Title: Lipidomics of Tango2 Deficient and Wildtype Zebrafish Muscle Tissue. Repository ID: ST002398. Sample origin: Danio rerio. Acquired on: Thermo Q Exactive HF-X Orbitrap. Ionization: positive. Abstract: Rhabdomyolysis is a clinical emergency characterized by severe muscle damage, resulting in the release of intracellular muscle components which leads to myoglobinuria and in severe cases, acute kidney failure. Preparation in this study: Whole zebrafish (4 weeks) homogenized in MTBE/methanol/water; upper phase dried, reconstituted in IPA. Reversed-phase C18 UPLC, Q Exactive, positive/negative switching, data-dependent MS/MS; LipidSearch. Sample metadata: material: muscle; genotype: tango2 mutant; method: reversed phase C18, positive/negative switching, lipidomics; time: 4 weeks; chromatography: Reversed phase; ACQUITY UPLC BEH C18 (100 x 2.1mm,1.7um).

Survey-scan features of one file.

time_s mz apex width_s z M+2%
67 239.106 1.9e8 6 1 4
70 475.339 1.4e8 8 1 5
72 593.252 9.2e7 8 1 12
73 417.336 1.3e8 13 1 5
73 399.326 9.0e7 13 1 4
85 425.136 4.8e8 11 1 6
86 387.180 1.9e8 10 1 4
108 516.309 1.9e8 15 1 5
122 542.324 5.4e8 15 1 6
123 518.324 7.6e8 16 1 5
135 590.322 1.2e8 18 1 -
136 568.340 1.8e9 18 1 -
136 1135.673 9.5e7 15 1 26
142 494.324 1.4e8 23 1 5
147 544.340 3.1e8 18 1 6
153 520.340 1.0e9 18 1 5
169 570.356 2.0e8 27 1 7
169 546.356 9.3e7 19 1 6
179 485.290 1.7e8 19 1 6
179 523.246 1.0e8 18 1 8
179 507.272 1.0e8 18 - -
197 522.356 1.2e9 21 1 5
203 496.340 1.1e9 31 1 4
207 1290.631 1.6e8 19 1 32
207 1273.605 1.5e8 13 1 32
208 637.305 3.0e9 20 1 8
208 581.243 4.6e8 20 1 7
208 654.332 1.9e8 20 1 8
208 659.287 1.2e8 21 1 6
208 1295.586 1.0e8 11 1 30
211 529.399 4.4e8 16 1 5
231 510.356 2.4e8 21 1 5
238 482.361 1.1e8 15 1 5
240 621.311 1.8e8 17 1 8
283 524.371 5.3e8 15 1 5
283 780.317 1.8e8 15 1 16
352 898.597 3.9e8 8 1 18
376 722.348 1.9e8 12 1 14
378 655.566 9.2e7 15 1 11
380 850.596 1.8e8 14 1 15
